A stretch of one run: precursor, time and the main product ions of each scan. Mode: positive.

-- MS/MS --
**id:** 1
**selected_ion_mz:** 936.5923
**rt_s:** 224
936.5923 <100>
932.5898 <73>
933.5843 <68>
932.8295 <48>
933.3442 <43>
933.0850 <42>
933.8527 <41>
934.0895 <35>
934.8021 <30>
934.5884 <29>
934.3727 <28>
933.7972 <28>
932.3624 <26>
929.5963 <25>

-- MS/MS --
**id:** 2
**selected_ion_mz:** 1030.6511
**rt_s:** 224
1030.6609 <100>
1026.6549 <90>
1027.6478 <77>
1027.4198 <63>
1028.4268 <60>
1026.9012 <57>
1028.6417 <53>
1028.8477 <50>
1029.1450 <49>
1027.8452 <48>
1023.6474 <44>
1028.9017 <40>
1027.8994 <40>
1027.1431 <39>

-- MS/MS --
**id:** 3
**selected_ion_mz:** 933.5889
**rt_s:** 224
933.5886 <100>
929.5895 <63>
931.5920 <43>
930.5906 <40>
929.0804 <39>
930.8498 <31>
929.3502 <29>
928.5800 <28>
930.1922 <28>
931.8339 <27>
931.0819 <27>
929.7783 <27>
931.3885 <24>
928.8450 <23>

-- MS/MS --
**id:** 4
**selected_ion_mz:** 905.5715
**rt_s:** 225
905.5751 <100>
901.5679 <61>
902.5750 <44>
902.7816 <42>
903.9742 <35>
903.8249 <34>
903.5811 <33>
901.7859 <33>
900.5764 <33>
901.3257 <32>
900.8063 <29>
156.1018 <27>
902.3707 <25>
901.0846 <25>

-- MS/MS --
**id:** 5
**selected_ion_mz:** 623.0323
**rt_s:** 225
540.0054 <100>
623.0314 <87>
477.9882 <41>
558.0156 <38>
393.9688 <29>
475.9929 <23>
455.9853 <20>
415.9729 <18>
413.9758 <16>
331.9521 <15>
351.9578 <11>
541.0086 <10>
289.9419 <9>
457.9827 <8>

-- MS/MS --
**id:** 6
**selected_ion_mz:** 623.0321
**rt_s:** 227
540.0058 <100>
623.0313 <80>
477.9887 <43>
558.0173 <35>
475.9933 <28>
393.9701 <24>
455.9866 <20>
413.9758 <18>
331.9521 <14>
415.9709 <13>
541.0093 <13>
351.9616 <11>
289.9435 <8>
457.9822 <7>

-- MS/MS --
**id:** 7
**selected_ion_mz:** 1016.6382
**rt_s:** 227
1016.6485 <100>
1013.6456 <76>
1012.6330 <63>
1014.6520 <52>
1014.8575 <46>
1012.4164 <42>
1013.4246 <42>
1012.8962 <40>
1014.0267 <38>
1014.2350 <33>
1014.4455 <33>
1012.8589 <32>
1013.1462 <32>
1011.4502 <30>

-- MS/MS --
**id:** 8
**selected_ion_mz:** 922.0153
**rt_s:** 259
922.0127 <100>
164.1040 <11>
228.1428 <8>
162.0955 <6>
98.0603 <6>
126.0554 <6>
909.2433 <6>
915.5521 <5>
920.3685 <5>
657.3943 <5>
847.2374 <5>
119.0509 <5>
704.9509 <5>
809.0850 <4>

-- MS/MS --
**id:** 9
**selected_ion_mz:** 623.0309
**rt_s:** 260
540.0050 <100>
623.0322 <86>
477.9883 <42>
558.0157 <39>
393.9680 <27>
475.9928 <25>
455.9874 <23>
413.9761 <17>
415.9713 <15>
331.9533 <13>
541.0084 <13>
351.9596 <12>
289.9453 <8>
457.9825 <7>

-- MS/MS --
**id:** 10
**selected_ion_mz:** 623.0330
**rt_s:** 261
540.0053 <100>
623.0316 <93>
477.9883 <39>
558.0165 <33>
393.9692 <25>
475.9927 <23>
455.9869 <22>
415.9709 <17>
413.9734 <17>
331.9518 <13>
541.0079 <13>
351.9572 <9>
289.9429 <8>
353.9531 <6>

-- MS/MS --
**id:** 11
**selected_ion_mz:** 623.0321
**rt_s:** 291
540.0050 <100>
623.0331 <87>
477.9883 <37>
558.0178 <33>
393.9702 <25>
475.9932 <24>
455.9870 <21>
413.9765 <14>
415.9728 <13>
331.9537 <11>
541.0099 <11>
351.9586 <9>
289.9424 <7>
457.9852 <6>

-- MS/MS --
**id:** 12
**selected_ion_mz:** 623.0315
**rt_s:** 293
540.0109 <100>
623.0385 <97>
477.9930 <38>
558.0240 <33>
455.9904 <22>
393.9695 <22>
475.9946 <16>
415.9742 <13>
413.9767 <13>
541.0139 <11>
331.9543 <11>
351.9604 <9>
289.9447 <8>
353.9538 <6>

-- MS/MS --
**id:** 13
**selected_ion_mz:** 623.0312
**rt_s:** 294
540.0046 <100>
623.0315 <90>
477.9889 <36>
558.0164 <32>
475.9933 <23>
455.9875 <21>
393.9695 <18>
415.9711 <13>
413.9774 <12>
331.9513 <11>
541.0069 <11>
289.9419 <7>
351.9588 <7>
353.9507 <6>

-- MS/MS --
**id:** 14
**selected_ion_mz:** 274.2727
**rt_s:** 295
274.2732 <100>
106.0878 <18>
256.2614 <17>
257.2619 <4>
212.2378 <3>
235.0544 <3>
199.1503 <3>
255.1057 <3>
184.8825 <2>
271.1713 <2>
187.0630 <2>
254.2337 <2>
143.0334 <2>
121.1029 <2>

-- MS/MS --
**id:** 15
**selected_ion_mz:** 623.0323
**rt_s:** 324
540.0060 <100>
623.0321 <96>
477.9877 <40>
558.0148 <39>
475.9916 <26>
393.9683 <24>
455.9876 <21>
415.9699 <15>
413.9782 <14>
541.0070 <13>
331.9520 <12>
351.9606 <10>
289.9440 <6>
478.9883 <6>

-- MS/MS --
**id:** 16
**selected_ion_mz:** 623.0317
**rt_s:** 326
540.0057 <100>
623.0325 <91>
477.9887 <38>
558.0143 <34>
475.9929 <22>
393.9701 <21>
455.9859 <19>
415.9709 <17>
413.9746 <16>
331.9519 <12>
541.0095 <11>
351.9572 <10>
289.9413 <9>
457.9840 <8>

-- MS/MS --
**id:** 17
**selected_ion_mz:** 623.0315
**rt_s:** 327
540.0073 <100>
623.0337 <79>
477.9909 <35>
558.0191 <30>
393.9717 <21>
455.9872 <20>
475.9943 <20>
413.9748 <15>
331.9544 <13>
415.9724 <13>
541.0079 <11>
351.9608 <8>
457.9825 <6>
289.9435 <6>

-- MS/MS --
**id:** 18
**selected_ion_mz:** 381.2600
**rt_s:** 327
381.2599 <100>
171.0639 <53>
173.0845 <19>
259.1732 <9>
173.0575 <8>
343.1350 <7>
310.9935 <7>
314.9059 <7>
229.9317 <6>
175.1550 <5>
212.9163 <5>
189.0222 <5>
226.9428 <5>
247.9358 <5>

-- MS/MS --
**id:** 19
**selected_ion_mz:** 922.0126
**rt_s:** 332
922.0114 <100>
445.2839 <6>
917.1948 <5>
257.1509 <5>
677.9567 <5>
488.7193 <4>
916.0630 <4>
326.2039 <4>
491.0249 <4>
493.3024 <4>
569.0468 <4>
470.8592 <4>
173.0210 <4>
290.9533 <4>

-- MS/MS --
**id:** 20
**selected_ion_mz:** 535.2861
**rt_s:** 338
535.2813 <100>
104.1060 <61>
376.3160 <29>
132.1001 <25>
394.3192 <22>
95.0484 <9>
178.1104 <9>
377.3095 <7>
177.0134 <7>
190.9737 <6>
253.0327 <6>
502.1759 <6>
131.0906 <5>
145.0853 <5>

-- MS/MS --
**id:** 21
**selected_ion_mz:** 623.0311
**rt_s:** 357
540.0049 <100>
623.0316 <90>
477.9884 <37>
558.0161 <30>
475.9916 <22>
393.9678 <19>
455.9872 <18>
413.9750 <17>
415.9724 <13>
541.0081 <12>
331.9531 <11>
351.9579 <9>
289.9435 <8>
457.9807 <7>

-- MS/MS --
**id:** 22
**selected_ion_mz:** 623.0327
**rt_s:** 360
540.0070 <100>
623.0335 <92>
477.9920 <39>
558.0184 <34>
393.9727 <23>
455.9880 <22>
475.9937 <22>
331.9557 <15>
415.9737 <14>
541.0099 <14>
413.9777 <13>
351.9596 <9>
289.9448 <6>
457.9856 <5>

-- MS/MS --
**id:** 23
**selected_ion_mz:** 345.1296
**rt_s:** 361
303.0832 <100>
149.0230 <86>
304.0867 <22>
345.1327 <22>
245.0735 <12>
303.0287 <5>
150.0242 <5>
221.2269 <3>
212.0356 <2>
230.1813 <2>
246.0784 <2>
305.0861 <2>
171.0086 <2>

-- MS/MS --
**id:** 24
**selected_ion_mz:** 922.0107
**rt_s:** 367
922.0195 <100>
299.1534 <8>
142.9384 <8>
414.1072 <7>
465.9864 <7>
228.1720 <7>
596.2953 <6>
97.0303 <5>
454.5189 <5>
577.0234 <5>
147.0649 <5>
163.1021 <5>
455.8665 <5>
565.9188 <5>

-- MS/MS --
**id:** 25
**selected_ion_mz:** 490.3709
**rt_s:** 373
104.1079 <100>
490.3673 <99>
132.1032 <33>
105.1125 <4>
133.1026 <3>

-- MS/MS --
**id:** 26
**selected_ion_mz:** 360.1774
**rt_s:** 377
105.0339 <100>
163.0748 <65>
164.0747 <13>
106.0362 <7>
215.0214 <4>
145.0336 <4>
317.2341 <3>
259.0031 <3>
357.3638 <3>
135.1106 <3>
162.0532 <3>
206.9854 <2>
311.3592 <2>
332.1006 <2>

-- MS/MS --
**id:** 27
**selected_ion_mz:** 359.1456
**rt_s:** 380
359.1449 <100>
303.0841 <17>
149.0251 <6>
304.0864 <2>
105.0360 <2>
163.0692 <2>
141.0532 <1>
113.0621 <1>
120.1057 <1>
235.1293 <1>
315.1278 <1>
119.0844 <1>
152.9787 <1>
315.8904 <1>

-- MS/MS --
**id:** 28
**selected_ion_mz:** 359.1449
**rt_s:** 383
359.1441 <100>
303.0852 <25>
149.0237 <18>
301.1397 <9>
275.1488 <7>
304.0869 <6>
245.0768 <4>
247.0188 <3>
105.0337 <2>
150.0288 <2>
297.0633 <2>
303.0216 <1>
206.0853 <1>
257.1115 <1>

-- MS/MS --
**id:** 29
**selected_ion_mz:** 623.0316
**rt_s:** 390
540.0057 <100>
623.0315 <93>
477.9876 <44>
558.0170 <28>
393.9697 <25>
455.9861 <23>
475.9944 <22>
415.9729 <16>
413.9751 <15>
331.9523 <13>
541.0082 <11>
351.9587 <10>
457.9865 <8>
289.9450 <7>

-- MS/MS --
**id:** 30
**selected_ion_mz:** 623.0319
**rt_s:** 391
540.0062 <100>
623.0309 <86>
477.9896 <41>
558.0157 <36>
475.9925 <27>
393.9692 <24>
455.9859 <22>
415.9718 <16>
541.0088 <15>
331.9540 <14>
413.9766 <14>
289.9424 <11>
351.9584 <10>
457.9795 <9>

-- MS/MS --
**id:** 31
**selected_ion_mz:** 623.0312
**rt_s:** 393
540.0065 <100>
623.0327 <80>
477.9886 <35>
558.0152 <30>
393.9704 <23>
475.9928 <22>
455.9885 <19>
415.9723 <15>
413.9759 <15>
541.0074 <12>
351.9572 <10>
331.9516 <8>
289.9426 <7>
457.9848 <6>

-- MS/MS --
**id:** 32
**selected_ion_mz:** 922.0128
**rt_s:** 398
922.0079 <100>
301.1353 <13>
789.9991 <10>
644.0562 <7>
470.2464 <6>
533.9177 <5>
186.8987 <5>
658.0367 <5>
298.2364 <5>
863.3579 <4>
457.1653 <4>
677.9885 <4>
400.2915 <4>

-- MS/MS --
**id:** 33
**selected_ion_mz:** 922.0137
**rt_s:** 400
922.0081 <100>
301.1392 <17>
302.1375 <8>
297.2419 <6>
477.2036 <5>
283.0589 <5>

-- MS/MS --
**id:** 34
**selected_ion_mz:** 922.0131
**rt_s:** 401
922.0081 <100>
301.1366 <23>
677.9699 <7>
643.9780 <5>
302.1407 <5>
184.0819 <4>
594.2263 <4>
654.5948 <4>
282.8795 <4>
618.9955 <4>
172.8950 <4>
268.7751 <4>
430.8077 <4>
698.0056 <4>

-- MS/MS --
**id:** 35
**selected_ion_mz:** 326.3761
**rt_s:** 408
326.3773 <100>
186.2203 <36>
187.2228 <4>
184.2065 <3>
122.0659 <2>
96.0824 <1>
121.0987 <1>
153.9557 <1>
302.9511 <1>
164.9093 <1>
143.0006 <1>
135.1020 <1>

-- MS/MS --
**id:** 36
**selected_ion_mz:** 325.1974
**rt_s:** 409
186.2202 <100>
325.1994 <33>
184.2115 <11>
187.2264 <9>
269.1417 <6>
137.1003 <5>
309.3036 <5>
179.0093 <4>
303.1870 <4>
123.1100 <3>

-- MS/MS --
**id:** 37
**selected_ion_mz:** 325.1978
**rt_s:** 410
186.2169 <100>
150.9319 <23>
187.2229 <20>
188.2108 <20>
288.6830 <19>
196.1731 <18>
214.1267 <16>
235.1209 <16>
270.0881 <16>
168.1372 <15>

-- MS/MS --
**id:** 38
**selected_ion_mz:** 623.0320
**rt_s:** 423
540.0055 <100>
623.0315 <87>
477.9893 <44>
558.0151 <40>
393.9683 <27>
475.9924 <25>
455.9860 <20>
415.9727 <16>
413.9772 <15>
331.9530 <13>
541.0093 <10>
351.9577 <8>
289.9444 <8>
457.9829 <7>

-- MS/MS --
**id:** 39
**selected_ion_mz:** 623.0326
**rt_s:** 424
540.0048 <100>
623.0322 <83>
477.9901 <39>
558.0173 <30>
393.9687 <24>
475.9909 <24>
455.9858 <19>
415.9714 <18>
413.9759 <18>
351.9585 <11>
541.0064 <11>
331.9530 <10>
289.9445 <9>
457.9811 <8>

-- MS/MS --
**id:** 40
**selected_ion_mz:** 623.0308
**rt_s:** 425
540.0057 <100>
623.0322 <90>
477.9879 <41>
558.0146 <31>
393.9698 <24>
455.9857 <22>
475.9920 <20>
413.9781 <15>
351.9564 <12>
541.0106 <12>
415.9726 <12>
331.9547 <11>
289.9412 <8>
457.9838 <6>

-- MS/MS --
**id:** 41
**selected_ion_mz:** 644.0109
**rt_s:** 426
104.1072 <100>
132.1031 <57>
163.0825 <8>
625.3984 <7>
644.0194 <7>
252.1462 <6>
143.0529 <6>
270.8091 <6>

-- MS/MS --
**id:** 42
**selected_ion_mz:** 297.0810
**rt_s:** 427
283.0298 <100>
266.9984 <44>
225.0395 <36>
284.0294 <22>
265.0143 <19>
281.0523 <16>
248.9866 <9>
226.0411 <9>
266.0233 <8>
227.0187 <8>
228.9985 <7>
282.0519 <7>
268.0093 <6>
268.9909 <6>

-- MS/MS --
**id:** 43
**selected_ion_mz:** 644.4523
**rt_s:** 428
104.1068 <100>
644.4519 <88>
132.1009 <28>
519.2623 <6>
255.0856 <4>
520.2649 <3>
142.9477 <3>
104.0648 <3>
105.1115 <3>
241.0290 <3>
642.4216 <3>
377.0795 <3>
185.0954 <3>
519.2087 <3>

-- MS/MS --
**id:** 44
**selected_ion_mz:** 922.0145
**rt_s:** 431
922.0280 <100>
602.2745 <8>
301.1353 <7>
334.0951 <5>
447.2287 <5>
789.9956 <5>

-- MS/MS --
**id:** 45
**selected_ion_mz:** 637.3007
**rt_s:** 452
581.2425 <100>
525.1758 <49>
337.0243 <45>
393.0859 <38>
582.2469 <37>
637.3051 <21>
469.1176 <16>
147.1200 <13>
239.0462 <12>
526.1826 <10>
394.1002 <9>
338.0236 <9>
295.1056 <8>
581.1545 <8>

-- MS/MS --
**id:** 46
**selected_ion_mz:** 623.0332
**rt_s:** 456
540.0042 <100>
623.0351 <85>
477.9895 <47>
558.0170 <36>
393.9688 <29>
475.9890 <22>
455.9852 <20>
413.9742 <17>
415.9716 <16>
331.9487 <13>
541.0073 <11>
351.9559 <11>
289.9401 <8>
457.9852 <8>

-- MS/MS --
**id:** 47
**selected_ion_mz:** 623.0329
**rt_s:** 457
540.0062 <100>
623.0320 <93>
477.9895 <46>
558.0175 <37>
475.9937 <25>
455.9870 <22>
393.9699 <21>
415.9712 <17>
413.9767 <16>
331.9528 <14>
541.0088 <13>
289.9419 <8>
351.9578 <8>
333.9460 <7>

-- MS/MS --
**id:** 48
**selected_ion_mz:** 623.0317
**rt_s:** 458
540.0103 <100>
623.0400 <79>
558.0211 <38>
477.9935 <30>
393.9713 <24>
475.9951 <22>
455.9912 <19>
331.9548 <16>
413.9782 <14>
415.9723 <13>
541.0107 <12>
351.9584 <10>
289.9449 <10>
247.9354 <6>

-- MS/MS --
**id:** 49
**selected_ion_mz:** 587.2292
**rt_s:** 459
587.2261 <100>
511.2092 <28>
527.2021 <23>
543.2352 <21>
483.2157 <12>
558.0172 <10>
484.2174 <9>
544.2392 <7>
559.0312 <6>
482.2113 <6>
487.1974 <6>
455.2199 <5>
509.1992 <5>
512.2108 <5>

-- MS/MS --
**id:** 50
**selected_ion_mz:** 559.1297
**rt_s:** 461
559.1294 <100>
301.0575 <6>
357.0653 <6>
225.0442 <6>
223.0638 <5>
299.0612 <5>
227.0388 <4>
300.0608 <4>
226.0426 <4>
287.0052 <4>
285.0078 <3>
358.0645 <3>
356.0675 <3>
286.0096 <3>

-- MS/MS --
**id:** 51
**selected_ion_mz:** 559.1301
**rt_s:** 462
559.1304 <100>
223.0626 <7>
225.0477 <5>
301.0580 <5>
357.0676 <5>
287.0065 <5>
299.0613 <4>
227.0415 <4>
285.0048 <3>
226.0462 <3>
224.0632 <3>
300.0602 <3>
356.0701 <2>
358.0648 <2>

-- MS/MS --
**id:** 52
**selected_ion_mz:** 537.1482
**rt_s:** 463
285.0088 <100>
225.0417 <99>
299.0605 <74>
355.0715 <73>
223.0611 <72>
356.0641 <29>
286.0046 <24>
287.0075 <22>
226.0401 <22>
300.0644 <19>
224.0639 <16>
281.0500 <14>
266.9986 <14>
167.0521 <13>

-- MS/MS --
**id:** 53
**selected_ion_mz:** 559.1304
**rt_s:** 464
559.1304 <100>
225.0527 <9>
287.0020 <7>
299.0634 <6>
226.0481 <5>
302.0510 <5>
357.0706 <4>
184.8910 <4>
283.0382 <4>
285.0073 <4>
301.0695 <4>
144.0756 <4>
300.0628 <4>
303.0895 <4>

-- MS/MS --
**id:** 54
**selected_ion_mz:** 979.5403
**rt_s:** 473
979.5452 <100>
677.3193 <12>
705.3463 <8>
678.3234 <4>
405.1382 <3>
706.3585 <2>
817.4915 <2>
347.0982 <2>
515.2663 <2>
331.2275 <1>
707.3516 <1>
332.2335 <1>
381.2997 <1>
679.3200 <1>

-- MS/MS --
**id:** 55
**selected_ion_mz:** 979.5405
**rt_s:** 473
979.5452 <100>
677.3192 <18>
705.3531 <12>
706.3608 <6>
678.3298 <5>
405.1388 <4>
817.5144 <3>
365.1102 <2>
818.5129 <2>
331.2271 <2>
515.2744 <2>
360.2653 <2>
347.0976 <2>
97.0280 <1>

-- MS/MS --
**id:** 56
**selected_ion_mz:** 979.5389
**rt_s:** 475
979.5468 <100>
677.3104 <12>
705.3419 <12>
817.4819 <7>
201.1693 <6>
678.3111 <6>
405.1277 <5>
446.7302 <5>
678.2635 <5>
111.0463 <5>
140.0732 <5>
507.7174 <5>
139.0707 <5>
450.3537 <5>

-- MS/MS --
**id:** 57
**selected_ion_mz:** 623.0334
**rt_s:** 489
540.0104 <100>
623.0403 <92>
477.9965 <45>
558.0209 <38>
475.9980 <31>
393.9723 <27>
455.9883 <24>
331.9529 <18>
415.9747 <17>
413.9794 <16>
541.0171 <15>
351.9639 <14>
289.9436 <11>
457.9879 <7>

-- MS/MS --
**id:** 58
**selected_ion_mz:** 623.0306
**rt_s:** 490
540.0055 <100>
623.0334 <80>
477.9884 <36>
558.0184 <32>
393.9708 <26>
475.9981 <22>
455.9856 <20>
413.9767 <14>
415.9720 <13>
541.0073 <12>
331.9566 <10>
351.9622 <8>
289.9428 <8>
287.9451 <6>

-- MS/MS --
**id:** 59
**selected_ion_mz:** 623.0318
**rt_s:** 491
540.0062 <100>
623.0316 <100>
477.9874 <37>
558.0170 <33>
455.9872 <25>
475.9910 <25>
393.9671 <24>
413.9760 <15>
541.0059 <15>
331.9548 <12>
351.9597 <11>
415.9711 <11>
457.9786 <10>
478.9884 <7>

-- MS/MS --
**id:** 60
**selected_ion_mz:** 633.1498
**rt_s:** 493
633.1500 <100>
357.0672 <14>
299.0623 <9>
223.0628 <9>
355.0697 <9>
225.0450 <8>
356.0730 <8>
287.0075 <8>
301.0594 <8>
285.0086 <8>
358.0693 <7>
300.0616 <5>
286.0065 <5>
361.0256 <5>

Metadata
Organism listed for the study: Coral
Mass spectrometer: Q Exactive
Title: Coral Organelles
